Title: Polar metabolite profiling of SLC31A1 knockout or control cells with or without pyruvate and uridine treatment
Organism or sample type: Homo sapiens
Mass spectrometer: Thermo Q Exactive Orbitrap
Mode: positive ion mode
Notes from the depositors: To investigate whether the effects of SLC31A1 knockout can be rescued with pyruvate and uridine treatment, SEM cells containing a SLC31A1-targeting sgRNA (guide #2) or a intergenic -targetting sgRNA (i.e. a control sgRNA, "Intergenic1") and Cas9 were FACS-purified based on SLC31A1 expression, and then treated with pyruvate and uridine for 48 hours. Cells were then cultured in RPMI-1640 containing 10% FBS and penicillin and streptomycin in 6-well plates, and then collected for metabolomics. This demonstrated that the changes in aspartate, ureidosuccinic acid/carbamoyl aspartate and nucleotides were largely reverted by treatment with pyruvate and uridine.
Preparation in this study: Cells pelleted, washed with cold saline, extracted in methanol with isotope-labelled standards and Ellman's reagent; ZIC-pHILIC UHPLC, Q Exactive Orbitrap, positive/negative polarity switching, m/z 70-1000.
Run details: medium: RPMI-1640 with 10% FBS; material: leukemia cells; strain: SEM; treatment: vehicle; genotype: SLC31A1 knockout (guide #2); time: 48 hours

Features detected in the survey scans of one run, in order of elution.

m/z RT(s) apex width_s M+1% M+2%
618.069 681 1.9e5 18 - -
507.097 681 1.6e5 17 20 -
344.107 681 1.5e5 15 - -
383.092 681 1.4e5 35 - -
645.127 681 1.1e5 15 - -
174.998 681 8.3e4 23 - -
369.052 681 7.9e4 26 - -
267.119 681 6.0e4 26 - -
171.029 681 5.1e4 40 - -
422.091 681 4.9e4 70 - -
175.144 681 4.8e4 15 - -
282.082 681 4.6e4 15 - -
301.066 681 4.5e4 18 - -
352.123 681 3.8e4 9 - -
319.076 683 1.8e5 14 - -
165.051 683 1.7e5 15 - -
328.087 683 1.3e5 21 - -
247.045 683 1.2e5 18 - -
323.045 683 9.5e4 11 - -
823.758 683 7.5e4 25 - -
823.591 683 6.3e4 28 85 -
190.035 683 5.7e4 61 - -
193.008 683 3.6e4 18 - -
345.041 683 3.5e4 12 - -
172.024 683 3.5e4 14 - -
229.034 683 3.2e4 12 - -
179.064 683 3.1e4 95 - -
443.050 684 3.5e5 12 26 -
242.642 684 3.4e5 15 22 -
617.944 684 2.0e5 20 - -
465.032 684 1.4e5 12 - -
706.077 684 1.4e5 21 - -
484.276 684 8.9e4 14 - -
200.041 684 8.8e4 12 - -
225.072 684 8.1e4 17 - -
506.077 684 6.4e4 11 - -
830.588 684 5.8e4 66 - -
988.108 684 5.7e4 40 - -
500.161 684 4.2e4 25 - -
231.061 684 3.2e4 12 - -
257.006 684 3.0e4 12 - -
236.052 686 4.2e5 12 11 13
247.056 686 2.5e5 15 - -
213.036 686 1.6e5 12 - -
315.067 686 1.2e5 14 - -
254.062 686 1.1e5 15 - -
706.364 686 1.1e5 35 - -
165.068 686 1.0e5 17 - -
238.038 686 9.6e4 12 - -
617.818 686 9.3e4 40 - -
82.014 686 8.9e4 17 - -
460.077 686 8.5e4 12 - -
274.041 686 8.0e4 14 - -
199.108 686 6.8e4 83 - -
486.125 686 6.1e4 25 - -
617.693 686 5.6e4 31 - -
705.791 686 5.4e4 29 - -
194.030 686 5.2e4 12 - -
156.991 686 4.5e4 14 - -
446.093 686 3.9e4 11 - -
372.016 686 3.7e4 8 - -
287.039 686 3.6e4 28 - -
270.002 686 3.5e4 9 - -
241.067 686 3.5e4 9 - -
252.029 686 3.4e4 6 - -
153.998 686 3.4e4 8 - -
618.146 686 3.2e4 12 - -
356.118 686 3.1e4 20 - -
705.934 687 1.4e5 18 - -
207.061 687 6.0e4 17 - -
141.051 687 4.8e4 20 - -
124.024 687 3.0e4 8 - -
250.988 689 6.3e4 380 - -
255.009 689 5.8e4 28 - -
211.019 689 5.7e4 26 - -
354.102 689 5.1e4 46 - -
289.066 689 5.0e4 11 - -
830.420 689 4.8e4 40 - -
286.055 689 4.7e4 41 - -
310.112 689 3.8e4 12 - -
382.133 689 3.4e4 23 - -
721.502 689 3.2e4 26 - -
459.112 689 3.2e4 15 - -
428.082 690 2.7e5 20 - -
190.119 690 1.9e5 52 - -
410.072 690 1.3e5 23 - -
427.086 690 7.8e4 20 - -
388.047 690 5.7e4 15 - -
124.042 690 5.4e4 25 - -
409.076 690 4.1e4 38 - -
344.990 690 3.7e4 8 - -
590.087 692 8.2e4 15 - -
117.113 692 6.6e4 21 - -
404.117 692 5.2e4 18 - -
207.109 692 5.2e4 23 - -
540.101 692 4.7e4 14 - -
823.424 692 4.2e4 32 - -
259.092 692 3.3e4 11 - -
203.150 693 2.9e5 18 - -
376.086 693 1.6e5 20 - -
248.076 693 1.5e5 15 - -
475.082 693 4.0e4 31 - -
433.038 693 3.8e4 14 - -
444.378 693 3.3e4 86 - -
127.050 693 3.2e4 256 - -
613.154 695 2.1e5 17 30 -
359.059 695 1.3e5 47 - -
220.093 695 1.0e5 14 - -
495.095 695 8.8e4 14 - -
557.125 695 5.7e4 9 - -
616.158 695 4.4e4 15 - -
212.165 695 3.1e4 18 - -
454.096 696 2.4e5 14 - -
449.089 696 1.0e5 75 - -
490.140 696 8.9e4 37 - -
343.065 696 6.8e4 18 - -
467.114 696 4.5e4 81 - -
619.162 698 3.5e5 14 23 -
603.139 698 3.3e4 12 - -
263.087 699 2.9e5 15 - -
409.096 699 2.5e5 54 17 -
312.092 699 2.3e5 17 14 -
245.077 699 1.2e5 14 - -
445.096 699 7.6e4 60 - -
337.076 699 6.7e4 103 - -
332.974 699 5.4e4 12 - -
505.067 699 4.9e4 21 - -
411.112 701 2.7e5 23 15 -
249.072 701 1.5e5 14 - -
340.122 701 1.4e5 14 - -
183.029 701 1.0e5 18 - -
277.055 701 8.9e4 18 - -
97.028 701 5.4e4 15 - -
142.939 701 4.4e4 9 - -
491.063 701 3.7e4 15 - -
208.093 702 1.8e5 35 - -
486.108 702 1.5e5 14 22 -
302.050 702 5.1e4 21 - -
215.081 702 5.0e4 12 - -
572.143 702 3.1e4 91 - -
384.076 704 3.2e5 17 13 19
514.120 704 3.8e4 38 - -
143.082 704 3.2e4 112 - -
398.090 704 3.2e4 63 - -
425.092 704 3.2e4 38 - -
709.643 706 1.1e5 40 - -
389.032 706 9.0e4 31 - -
532.131 706 7.5e4 21 - -
994.102 706 7.4e4 41 - -
830.755 706 5.5e4 24 - -
299.039 706 5.2e4 20 - -
370.077 706 3.9e4 28 - -
503.998 706 3.2e4 6 - -
487.995 706 3.1e4 12 - -
152.056 707 3.2e5 21 - -
180.087 707 2.8e5 64 - -
356.081 707 2.3e5 32 - -
993.301 707 1.3e5 28 36 -
484.975 707 1.1e5 17 - -
502.002 707 1.1e5 15 - -
547.973 707 6.1e4 17 - -
427.107 707 5.8e4 64 - -
887.050 707 5.6e4 11 - -
280.066 707 3.9e4 14 - -
481.987 707 3.8e4 15 - -
466.012 709 3.1e5 18 13 -
507.026 709 1.1e5 15 - -
621.189 709 7.8e4 31 - -
827.751 709 6.9e4 38 - -
993.100 709 5.5e4 23 - -
522.008 709 5.4e4 17 - -
176.995 709 4.0e4 9 - -
709.786 710 3.1e5 41 - -
370.096 710 1.3e5 15 - -
310.008 710 8.1e4 11 - -
516.119 710 7.0e4 95 - -
292.982 710 4.6e4 9 - -
301.066 710 4.4e4 24 - -
506.942 710 4.2e4 15 - -
207.061 710 3.4e4 15 - -
240.142 710 3.3e4 71 - -
441.100 710 3.2e4 14 - -
401.102 710 3.1e4 11 - -
710.216 712 2.9e5 38 - -
993.502 712 1.8e5 24 - -
993.902 712 1.4e5 26 - -
234.077 712 3.3e4 15 - -
421.096 712 3.0e4 9 - -
828.085 713 3.2e5 28 - -
188.176 713 3.0e5 61 10 -
828.252 713 2.8e5 28 - -
297.056 713 2.4e5 14 16 13
828.419 713 2.0e5 29 - -
710.359 713 1.8e5 40 - -
828.587 713 1.5e5 21 - -
262.050 713 1.4e5 41 - -
828.753 713 1.2e5 14 - -
710.502 713 1.1e5 28 - -
256.030 713 9.8e4 15 - -
315.067 713 9.2e4 17 - -
